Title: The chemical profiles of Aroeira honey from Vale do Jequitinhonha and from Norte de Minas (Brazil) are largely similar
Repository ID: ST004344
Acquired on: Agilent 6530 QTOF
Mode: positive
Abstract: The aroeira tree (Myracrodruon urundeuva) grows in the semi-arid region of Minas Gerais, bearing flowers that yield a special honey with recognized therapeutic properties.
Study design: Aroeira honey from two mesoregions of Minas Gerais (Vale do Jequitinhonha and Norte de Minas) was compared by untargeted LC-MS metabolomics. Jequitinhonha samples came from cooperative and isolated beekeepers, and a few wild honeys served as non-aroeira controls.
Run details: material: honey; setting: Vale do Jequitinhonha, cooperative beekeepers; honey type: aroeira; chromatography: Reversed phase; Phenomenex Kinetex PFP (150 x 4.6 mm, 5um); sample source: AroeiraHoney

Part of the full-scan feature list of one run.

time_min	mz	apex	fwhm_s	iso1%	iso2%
2.58	335.096	4.1e3	4	-	-
2.58	129.066	3.3e3	3	-	-
2.58	871.252	2.7e3	4	-	-
2.58	157.008	2.6e3	4	-	-
2.58	420.163	2.6e3	5	-	-
2.58	259.041	2.6e3	4	-	-
2.58	946.275	2.5e3	9	78	-
2.58	1100.336	2.2e3	8	113	-
2.58	460.155	2.0e3	4	-	-
2.58	687.719	2.0e3	4	73	-
2.58	1181.361	1.9e3	8	98	-
2.58	1010.308	1.7e3	6	73	-
2.58	320.143	1.7e3	6	-	-
2.58	414.151	1.5e3	4	-	-
2.58	254.116	9.8e2	7	-	-
2.59	114.091	4.1e3	4	-	-
2.59	232.126	2.5e3	5	-	-
2.59	767.229	2.4e3	6	71	-
2.59	930.293	1.7e3	8	-	-
2.59	308.135	1.5e3	5	-	-
2.59	321.048	1.4e3	4	-	-
2.59	536.220	1.3e3	6	-	-
2.59	243.018	1.0e3	4	-	-
2.60	356.145	3.1e3	5	-	-
2.60	1030.322	2.0e3	6	-	-
2.60	673.190	1.8e3	4	-	-
2.61	1273.411	1.5e3	5	-	-
2.61	1263.392	1.4e3	8	-	-
2.61	1352.421	1.1e3	6	127	-
2.61	770.249	1.1e3	6	-	-
2.61	1035.807	1.1e3	4	-	-
2.62	458.187	3.6e3	4	-	-
2.62	434.119	1.9e3	10	-	-
2.62	1175.369	1.8e3	9	-	-
2.63	1288.390	3.1e3	5	80	-
2.63	1355.431	1.3e3	6	-	-
2.64	1182.373	1.7e3	8	-	-
2.64	1337.418	1.3e3	7	-	-
2.64	773.109	1.1e3	5	-	-
2.64	776.824	1.6e3	3	-	-
2.64	729.160	1.5e3	4	-	-
2.64	273.069	1.4e3	4	-	-
2.64	649.175	1.4e3	4	-	-
2.64	783.222	1.3e3	4	-	-
2.64	1035.306	1.2e3	6	-	-
2.65	140.069	3.1e3	3	-	-
2.65	1361.427	2.9e3	4	101	-
2.65	1101.352	2.6e3	7	101	-
2.65	156.077	2.3e3	9	-	-
2.65	644.237	2.1e3	4	-	-
2.65	1369.920	1.6e3	3	-	-
2.65	1279.884	1.4e3	5	-	-
2.66	1190.369	4.4e3	7	102	-
2.66	232.131	3.3e3	4	-	-
2.66	871.252	2.9e3	4	37	-
2.66	1063.264	2.9e3	5	36	-
2.66	248.113	2.8e3	5	-	-
2.66	414.150	2.5e3	2	-	-
2.66	1198.355	2.2e3	4	111	-
2.66	280.093	1.8e3	2	-	-
2.66	184.071	1.8e3	5	-	-
2.66	1271.895	1.7e3	8	135	-
2.66	549.149	1.6e3	6	-	-
2.66	1442.450	1.5e3	4	120	-
2.66	930.794	1.4e3	6	-	-
2.66	696.713	1.3e3	4	-	-
2.67	686.202	3.7e3	4	60	-
2.67	613.165	3.7e3	4	55	-
2.67	262.128	3.2e3	2	-	-
2.67	337.022	2.5e3	15	-	-
2.67	282.109	2.2e3	4	-	-
2.67	946.775	2.0e3	9	-	-
2.67	694.190	1.7e3	15	-	-
2.67	526.148	1.7e3	9	-	-
2.67	124.076	1.7e3	4	-	-
2.67	901.211	1.6e3	7	-	-
2.67	203.101	1.6e3	3	-	-
2.67	204.124	1.3e3	2	-	-
2.67	469.111	1.2e3	3	-	-
2.67	351.070	1.2e3	5	-	-
2.67	506.348	9.7e2	4	-	-
2.68	395.115	4.3e3	3	-	-
2.68	508.163	3.9e3	4	-	-
2.68	597.189	3.1e3	3	53	-
2.68	687.214	3.1e3	4	38	-
2.68	381.138	3.1e3	6	-	-
2.68	331.061	2.8e3	14	-	-
2.68	439.054	2.7e3	9	-	-
2.68	142.086	2.5e3	5	-	-
2.68	346.110	2.4e3	2	-	-
2.68	409.131	2.3e3	4	-	-
2.68	287.125	2.1e3	4	-	-
2.68	305.136	2.0e3	5	-	-
2.68	188.091	1.7e3	4	-	-
2.68	531.138	1.6e3	10	-	-
2.68	345.102	1.5e3	7	50	-
2.68	369.028	1.5e3	3	-	-
2.68	407.106	1.4e3	5	-	-
2.68	761.232	1.3e3	3	-	-
2.68	413.269	1.2e3	2	-	-
2.68	445.120	1.1e3	8	-	-
2.69	316.114	4.0e3	3	-	-
2.69	363.094	3.6e3	5	-	-
2.69	378.176	2.4e3	7	-	-
2.69	517.162	2.2e3	9	47	-
2.69	288.110	2.1e3	5	-	-
2.69	721.150	2.0e3	4	-	-
2.69	435.635	1.7e3	8	-	-
2.69	306.121	1.6e3	3	-	-
2.69	622.165	1.6e3	6	-	-
2.69	451.608	1.4e3	4	-	-
2.69	469.172	1.3e3	3	-	-
2.69	182.536	1.2e3	12	-	-
2.69	322.115	1.2e3	5	-	-
2.69	704.195	1.2e3	4	-	-
2.69	367.169	1.1e3	3	-	-
2.69	361.156	1.0e3	4	-	-
2.69	136.041	3.3e3	7	-	-
2.69	397.043	3.1e3	9	-	-
2.69	354.106	2.8e3	9	47	-
2.69	190.107	2.7e3	5	-	-
2.69	167.026	2.2e3	3	-	-
2.69	739.161	1.9e3	7	-	-
2.69	549.093	1.8e3	12	-	-
2.69	451.615	1.6e3	6	-	-
2.69	396.184	1.6e3	6	-	-
2.69	453.117	1.6e3	4	-	-
2.69	469.064	1.3e3	7	-	-
2.69	117.055	1.2e3	4	-	-
2.69	114.054	1.1e3	7	-	-
2.69	513.121	1.1e3	14	-	-
2.69	122.097	1.1e3	3	-	-
2.70	110.061	4.2e3	5	-	-
2.70	125.046	2.8e3	2	-	-
2.70	533.144	2.4e3	10	-	-
2.70	289.050	2.3e3	19	-	-
2.70	289.000	2.2e3	12	-	-
2.70	126.091	2.0e3	7	-	-
2.70	137.019	1.7e3	4	-	-
2.70	1047.290	1.6e3	6	-	-
2.70	257.056	1.6e3	8	-	-
2.70	152.070	1.6e3	4	-	-
2.70	361.078	1.5e3	7	-	-
2.70	264.578	1.5e3	8	-	-
2.70	657.071	1.4e3	11	-	-
2.70	283.042	1.3e3	5	-	-
2.70	275.994	1.1e3	7	-	-
2.70	1083.273	1.1e3	7	-	-
2.71	247.040	4.0e3	19	-	-
2.71	502.153	3.8e3	3	-	-
2.71	614.180	3.6e3	8	47	-
2.71	241.029	1.8e3	17	-	-
2.71	379.032	1.7e3	10	-	-
2.71	641.101	1.6e3	12	-	-
2.71	101.024	1.3e3	9	-	-
2.71	387.040	1.3e3	12	-	-
2.71	511.123	1.3e3	6	-	-
2.72	198.969	4.4e3	18	-	-
2.72	214.107	4.2e3	11	-	-
2.72	159.024	2.1e3	24	-	-
2.72	183.049	1.9e3	15	-	-
2.72	301.051	1.5e3	8	-	-
2.72	181.048	1.4e3	4	-	-
2.72	156.021	1.4e3	16	-	-
2.72	184.094	1.3e3	3	-	-
2.72	249.038	1.2e3	3	-	-
2.72	577.105	1.1e3	6	-	-
2.72	103.062	1.1e3	3	-	-
2.73	130.087	3.4e3	7	-	-
2.73	145.009	3.4e3	21	-	-
2.73	433.021	3.0e3	14	-	-
2.73	291.039	2.8e3	20	-	-
2.73	370.083	2.5e3	6	-	-
2.73	245.052	2.2e3	9	-	-
2.73	321.050	2.1e3	14	-	-
2.73	495.020	1.9e3	13	-	-
2.73	243.017	1.8e3	13	-	-
2.73	234.143	1.7e3	4	-	-
2.73	158.082	1.5e3	6	-	-
2.73	759.161	1.5e3	6	-	-
2.73	581.098	1.4e3	8	-	-
2.73	313.050	1.3e3	9	-	-
2.73	236.990	1.1e3	6	-	-
2.74	126.948	4.3e3	17	-	-
2.74	114.948	4.0e3	26	-	-
2.74	261.029	3.2e3	9	-	-
2.74	152.986	2.9e3	25	-	-
2.74	279.039	2.2e3	8	-	-
2.74	369.031	2.1e3	6	-	-
2.74	277.089	1.9e3	15	-	-
2.74	112.076	1.6e3	5	-	-
2.74	152.024	1.5e3	13	-	-
2.74	188.970	1.4e3	14	-	-
2.74	265.049	1.4e3	5	-	-
2.74	131.018	1.3e3	11	-	-
2.74	211.019	1.2e3	8	-	-
2.74	123.045	1.2e3	7	-	-
2.74	434.125	1.2e3	3	-	-
2.74	136.994	9.8e2	5	-	-
2.74	234.990	4.0e3	20	-	-
2.74	182.996	3.6e3	18	-	-
2.74	167.022	2.8e3	8	-	-
2.74	173.029	2.2e3	10	-	-
2.74	114.998	1.8e3	16	-	-
2.74	273.028	1.7e3	10	-	-
2.74	110.011	1.3e3	4	-	-
2.74	207.029	1.2e3	12	-	-
2.74	386.097	1.1e3	6	-	-
2.74	146.053	1.1e3	4	-	-
2.74	280.094	1.1e3	6	-	-
2.74	921.214	1.1e3	6	-	-
2.74	228.980	9.9e2	4	-	-
2.75	307.011	3.9e3	9	-	-
2.75	277.050	3.1e3	14	-	-
2.75	146.023	2.9e3	8	-	-
2.75	451.030	2.2e3	23	-	-
2.75	189.012	2.0e3	4	-	-
2.75	205.030	1.9e3	18	-	-
2.75	132.101	1.3e3	13	-	-
2.75	599.109	1.1e3	4	-	-
2.75	595.074	9.7e2	5	-	-
2.76	185.035	2.8e3	4	-	-
2.76	101.008	2.0e3	9	-	-
2.76	170.033	1.7e3	9	-	-
2.76	171.022	1.5e3	10	-	-
2.76	117.053	1.5e3	6	-	-
2.76	282.075	1.3e3	4	-	-
2.76	174.991	1.2e3	5	-	-
2.77	307.060	2.3e3	15	-	-
2.77	229.029	2.2e3	18	-	-
2.77	161.030	2.2e3	6	-	-
2.77	280.129	1.7e3	13	-	-
2.77	142.995	1.2e3	5	-	-
2.77	589.128	1.2e3	15	-	-
2.77	231.019	1.1e3	14	-	-
2.77	282.104	1.1e3	6	-	-
2.77	288.077	1.1e3	4	-	-
2.77	284.996	1.0e3	7	-	-
2.78	579.100	3.2e3	14	-	-
2.78	597.110	2.7e3	17	24	-
2.78	295.011	2.5e3	17	-	-
2.78	271.042	1.6e3	17	-	-
2.78	544.140	1.4e3	8	-	-
2.78	585.114	1.3e3	13	-	-
2.78	158.082	1.2e3	15	-	-
2.78	186.076	9.9e2	9	-	-
2.79	215.050	4.2e3	7	-	-
2.79	219.018	3.4e3	21	-	-
2.79	241.944	2.4e3	64	-	-
2.79	144.023	1.6e3	9	-	-
2.79	407.110	1.2e3	5	-	-
2.79	149.057	1.1e3	6	-	-
2.79	283.043	1.1e3	10	-	-
2.79	140.023	1.0e3	8	-	-
2.79	324.128	1.0e3	5	-	-
2.79	310.139	1.0e3	9	-	-
2.80	124.991	2.7e3	21	-	-
2.80	175.019	1.6e3	9	-	-
2.80	156.958	1.4e3	13	-	-
2.80	241.027	1.4e3	6	-	-
2.80	110.011	1.2e3	19	-	-
2.80	627.121	1.1e3	8	-	-
2.80	608.194	1.0e3	4	-	-
2.80	187.018	4.3e3	19	-	-
2.80	286.092	2.2e3	16	-	-
2.80	249.030	2.2e3	8	-	-
2.80	265.000	2.1e3	3	-	-
2.80	128.986	1.9e3	10	-	-
2.80	176.968	1.5e3	9	-	-
2.80	377.103	1.5e3	8	-	-
2.80	207.031	1.3e3	8	-	-
2.80	204.979	1.3e3	6	-	-
2.80	137.015	1.2e3	7	-	-
2.80	128.950	1.1e3	6	-	-
2.80	183.024	1.1e3	3	-	-
2.80	185.008	1.1e3	5	-	-
2.80	275.993	1.0e3	10	-	-
2.80	382.143	9.9e2	14	-	-
2.80	174.044	9.8e2	13	-	-
2.81	189.009	4.0e3	6	-	-
2.81	292.140	3.6e3	9	23	-
2.81	199.019	1.8e3	13	-	-
2.81	192.045	1.8e3	8	-	-
2.81	230.056	1.7e3	4	-	-
2.81	280.132	1.4e3	9	-	-
2.81	234.149	1.3e3	5	-	-
2.81	319.150	1.1e3	5	-	-
2.81	117.072	1.0e3	5	-	-
2.81	198.049	1.0e3	6	-	-
2.81	577.155	9.9e2	4	-	-
2.82	206.044	3.1e3	6	-	-
2.82	325.021	1.7e3	8	-	-
2.82	295.062	1.6e3	10	-	-
2.82	230.102	1.4e3	10	-	-
2.82	217.032	1.2e3	5	-	-
2.82	198.115	1.1e3	9	-	-
2.82	322.120	1.0e3	8	-	-
2.82	350.113	9.9e2	4	-	-
2.82	197.037	9.7e2	4	-	-
2.83	125.020	2.3e3	12	-	-
2.83	415.102	2.2e3	6	-	-
2.83	244.942	1.9e3	37	-	-
2.83	133.050	1.7e3	4	-	-
2.83	465.066	1.7e3	9	-	-
2.84	106.066	4.0e3	13	-	-
2.84	169.009	3.9e3	22	-	-
2.84	110.048	3.7e3	7	-	-
2.84	273.108	1.5e3	9	-	-
2.84	302.145	1.4e3	6	-	-
2.84	423.066	1.2e3	5	-	-
2.84	463.069	1.0e3	11	-	-
2.84	513.124	1.0e3	4	-	-
2.84	427.073	9.7e2	9	-	-
2.85	173.028	2.2e3	7	-	-
2.85	309.050	1.9e3	12	-	-
2.85	110.071	1.7e3	23	-	-
2.85	171.025	1.6e3	14	-	-
2.85	259.084	1.5e3	5	-	-
2.85	198.089	1.5e3	17	-	-
2.85	325.071	1.2e3	20	-	-
2.85	161.061	1.1e3	3	-	-
2.85	280.996	1.0e3	13	-	-
2.85	390.137	3.1e3	7	-	-
2.85	498.151	2.8e3	8	-	-
2.85	161.027	2.7e3	7	-	-
2.85	291.042	2.1e3	6	-	-
2.85	122.097	1.9e3	15	-	-
2.85	415.056	1.5e3	12	-	-
2.85	443.629	1.3e3	6	-	-
2.85	411.093	1.2e3	11	-	-
2.85	453.029	1.1e3	12	-	-
2.85	393.296	1.0e3	9	-	-
2.85	112.994	1.0e3	14	-	-
2.85	102.997	1.0e3	14	-	-
2.85	361.081	9.8e2	5	-	-
2.86	479.047	1.6e3	18	-	-
2.86	417.048	1.5e3	13	-	-
2.86	445.086	1.3e3	15	-	-
2.86	559.101	1.3e3	8	-	-
2.86	368.115	1.2e3	5	-	-
2.86	386.097	1.2e3	7	-	-
2.86	435.123	1.1e3	4	-	-
2.86	274.093	1.0e3	9	-	-
2.86	513.031	1.0e3	10	-	-
2.86	241.073	9.9e2	4	-	-
2.87	305.083	2.3e3	15	-	-
2.87	140.986	2.3e3	26	-	-
2.87	279.042	1.9e3	6	-	-
2.87	300.114	1.4e3	5	-	-
2.87	128.955	1.0e3	5	-	-
2.88	296.125	4.0e3	11	-	-
2.88	124.040	3.6e3	8	-	-
2.88	381.141	3.6e3	18	-	-
2.88	422.167	2.4e3	9	-	-
2.88	335.133	2.4e3	6	-	-
2.88	541.174	2.3e3	20	-	-
2.88	126.969	1.7e3	24	-	-
2.88	319.063	1.6e3	11	-	-
2.88	309.126	1.6e3	20	-	-
2.88	369.029	1.6e3	11	-	-
2.88	199.020	1.5e3	5	-	-
2.88	175.022	1.2e3	6	-	-
2.88	112.956	1.1e3	9	-	-
2.88	143.082	1.1e3	13	-	-
2.88	499.151	1.0e3	8	-	-
2.88	310.136	1.0e3	4	-	-
2.88	204.124	1.0e3	8	-	-
2.89	203.096	2.1e3	11	-	-
2.89	120.056	1.9e3	9	-	-
2.89	205.064	1.8e3	19	-	-
2.89	236.991	1.1e3	7	-	-
2.89	287.126	1.1e3	12	-	-
2.89	127.073	1.1e3	29	-	-
2.89	599.111	1.1e3	10	-	-
2.91	437.057	2.3e3	19	-	-
2.91	272.965	2.0e3	26	-	-
2.91	142.087	1.4e3	6	-	-
2.91	265.052	1.3e3	8	-	-
2.91	137.018	1.3e3	5	-	-
2.91	387.043	1.0e3	4	-	-
2.91	113.023	9.5e2	18	-	-
2.91	497.057	3.5e3	23	-	-
2.91	245.061	2.2e3	5	-	-
2.91	437.126	1.6e3	19	-	-
2.91	168.958	1.4e3	16	-	-
2.91	161.029	1.3e3	4	-	-
2.91	144.067	1.2e3	9	-	-
2.91	302.085	1.1e3	9	-	-
2.91	173.006	9.7e2	6	-	-
2.91	109.944	9.6e2	12	-	-
2.92	252.957	1.9e3	28	-	-
2.92	279.039	1.7e3	12	-	-
2.92	393.100	1.7e3	23	-	-
2.92	399.081	1.4e3	9	-	-
2.92	198.111	1.2e3	11	-	-
2.92	160.101	9.8e2	5	-	-
2.93	332.967	2.0e3	18	-	-
2.93	333.080	1.5e3	10	-	-
2.93	239.017	1.2e3	9	-	-
2.93	511.164	1.1e3	9	-	-
